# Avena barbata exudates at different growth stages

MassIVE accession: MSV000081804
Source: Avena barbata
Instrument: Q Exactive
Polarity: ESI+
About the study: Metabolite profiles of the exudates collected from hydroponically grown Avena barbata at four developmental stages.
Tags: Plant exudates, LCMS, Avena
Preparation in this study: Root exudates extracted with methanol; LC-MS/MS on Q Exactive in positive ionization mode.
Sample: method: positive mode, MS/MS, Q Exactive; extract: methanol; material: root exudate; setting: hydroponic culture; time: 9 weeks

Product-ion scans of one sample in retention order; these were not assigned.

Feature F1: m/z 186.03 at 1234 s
88.0224 | 60; 104.9930 | 57; 163.0187 | 96; 181.0293 | 100

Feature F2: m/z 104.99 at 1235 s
58.0663 | 100; 70.0662 | 74; 88.0766 | 100

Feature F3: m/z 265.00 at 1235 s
223.9776 | 49; 241.9881 | 100; 256.0042 | 29

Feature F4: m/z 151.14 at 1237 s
58.0662 | 9; 59.0740 | 14; 87.1005 | 6; 88.1068 | 100; 89.0606 | 5; 89.1100 | 4; 134.1119 | 75; 135.1152 | 4; 151.1384 | 15

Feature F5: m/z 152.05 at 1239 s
58.0662 | 10; 59.0740 | 15; 87.1006 | 5; 88.1068 | 100; 89.1101 | 10; 134.1119 | 69; 135.1154 | 10; 152.0478 | 94

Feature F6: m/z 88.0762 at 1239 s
70.0661 | 23; 72.0454 | 7; 72.0818 | 20; 88.0765 | 100

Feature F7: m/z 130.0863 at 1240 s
74.0974 | 5; 84.0817 | 100; 87.0674 | 12; 88.0766 | 4; 114.0919 | 5; 130.0868 | 58

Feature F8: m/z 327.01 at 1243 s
98.9850 | 100; 174.9927 | 52; 251.0010 | 21

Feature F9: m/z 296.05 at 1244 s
88.0765 | 16; 128.9540 | 15; 184.0198 | 100; 240.0824 | 56; 250.9885 | 24; 269.0355 | 14

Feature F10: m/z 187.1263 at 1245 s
83.0865 | 11; 88.0225 | 88; 104.9931 | 36; 105.0490 | 4; 142.0690 | 5; 163.0191 | 15; 181.0294 | 15; 187.1270 | 100

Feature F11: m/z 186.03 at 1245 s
88.0225 | 51; 104.9930 | 42; 163.0187 | 100; 181.0292 | 86

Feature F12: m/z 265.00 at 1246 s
223.9776 | 52; 241.9882 | 100; 256.0041 | 33

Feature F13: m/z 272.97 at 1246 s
79.0274 | 3; 149.0773 | 3; 187.8873 | 3; 191.0772 | 16; 247.8921 | 3; 272.9710 | 100

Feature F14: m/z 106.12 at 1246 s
58.0662 | 9; 70.0660 | 4; 70.0741 | 11; 71.0805 | 6; 87.1005 | 6; 88.0764 | 8; 88.1068 | 23; 89.0908 | 100; 90.0941 | 4; 106.1172 | 50

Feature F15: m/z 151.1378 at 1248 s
87.1006 | 6; 88.1068 | 100; 134.1120 | 77; 151.1385 | 13

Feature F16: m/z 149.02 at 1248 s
84.0818 | 34; 85.0850 | 73; 86.0886 | 3; 86.0943 | 12; 87.1006 | 20; 121.0293 | 12; 131.0904 | 50; 132.0907 | 6; 132.1008 | 6; 133.1058 | 15; 149.0240 | 100

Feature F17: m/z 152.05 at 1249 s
87.1006 | 5; 88.1068 | 100; 89.1101 | 10; 134.1120 | 68; 135.1154 | 9; 152.0477 | 7

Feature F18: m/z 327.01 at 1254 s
98.9850 | 100; 174.9928 | 54; 251.0011 | 20

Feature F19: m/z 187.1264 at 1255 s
83.0866 | 12; 88.0225 | 79; 104.9932 | 26; 105.0488 | 4; 142.0689 | 6; 163.0188 | 14; 181.0295 | 16; 187.1272 | 100

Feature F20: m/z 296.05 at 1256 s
88.0767 | 26; 128.9546 | 7; 147.1140 | 7; 151.1390 | 5; 184.0200 | 100; 206.0965 | 5; 240.0827 | 60; 250.9887 | 28; 269.0352 | 17

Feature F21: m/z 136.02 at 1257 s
59.0502 | 1; 73.0659 | 1; 88.1067 | 4; 89.1102 | 15; 136.0222 | 100

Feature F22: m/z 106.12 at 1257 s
58.0663 | 5; 70.0741 | 9; 71.0805 | 6; 88.0766 | 4; 88.1069 | 21; 89.0908 | 100; 106.1172 | 53

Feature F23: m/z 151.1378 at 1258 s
87.1006 | 5; 88.1068 | 100; 134.1120 | 76; 151.1385 | 13

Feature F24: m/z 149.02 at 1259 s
65.0398 | 2; 84.0817 | 20; 85.0850 | 46; 86.0942 | 7; 87.1007 | 10; 121.0291 | 10; 131.0904 | 32; 132.0907 | 4; 132.1006 | 4; 133.1057 | 9; 149.0240 | 100

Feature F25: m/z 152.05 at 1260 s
87.1006 | 4; 88.1068 | 100; 89.1101 | 10; 134.1120 | 70; 135.1155 | 10; 152.0479 | 15

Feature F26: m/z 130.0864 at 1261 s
60.0568 | 6; 70.0662 | 51; 71.0502 | 9; 84.0817 | 100; 85.0850 | 4; 87.0674 | 5; 112.0877 | 11; 130.0869 | 57

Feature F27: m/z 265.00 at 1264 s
223.9778 | 49; 241.9883 | 100; 256.0042 | 35

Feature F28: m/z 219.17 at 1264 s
58.9887 | 12; 85.0294 | 62; 147.0662 | 19; 157.0639 | 13; 159.0511 | 34; 177.0623 | 21; 194.0402 | 13; 203.1436 | 73; 205.1604 | 100; 212.8962 | 14

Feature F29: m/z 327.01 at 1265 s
98.9850 | 100; 174.9928 | 58; 175.1193 | 7; 251.0008 | 24

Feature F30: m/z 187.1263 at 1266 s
83.0865 | 13; 88.0225 | 87; 104.9931 | 34; 105.0488 | 4; 142.0692 | 5; 163.0188 | 15; 181.0294 | 15; 187.1270 | 100

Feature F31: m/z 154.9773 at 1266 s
58.0663 | 7; 59.0740 | 8; 95.0613 | 8; 110.0719 | 22; 131.9620 | 62; 139.0732 | 9; 149.9725 | 100; 154.9780 | 7

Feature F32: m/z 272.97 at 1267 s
65.9564 | 3; 67.0848 | 2; 191.0773 | 14; 231.0757 | 5; 272.9708 | 100

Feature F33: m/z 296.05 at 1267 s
88.0767 | 18; 128.9539 | 7; 184.0200 | 100; 240.0829 | 59; 250.9890 | 24; 269.0361 | 7

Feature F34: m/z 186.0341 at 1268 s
83.0865 | 7; 88.0224 | 54; 104.9931 | 40; 163.0188 | 100; 181.0294 | 95

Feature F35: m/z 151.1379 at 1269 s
87.1006 | 5; 88.1068 | 100; 89.1101 | 4; 134.1120 | 76; 151.1385 | 14

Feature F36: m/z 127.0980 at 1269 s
68.0505 | 9; 82.0661 | 13; 85.0769 | 100; 110.0720 | 47; 127.0984 | 91

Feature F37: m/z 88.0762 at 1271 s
56.0505 | 1; 70.0661 | 23; 72.0454 | 8; 72.0818 | 17; 88.0766 | 100

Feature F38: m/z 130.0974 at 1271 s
60.0567 | 8; 70.0662 | 100; 71.0502 | 14; 84.0817 | 27; 87.0674 | 4; 112.0876 | 23; 130.0981 | 27

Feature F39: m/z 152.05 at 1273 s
58.0662 | 9; 59.0741 | 12; 87.1006 | 5; 88.1068 | 100; 89.1101 | 9; 134.1119 | 70; 135.1154 | 9; 152.0478 | 73

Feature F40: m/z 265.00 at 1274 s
223.9774 | 47; 241.9881 | 100; 256.0039 | 34
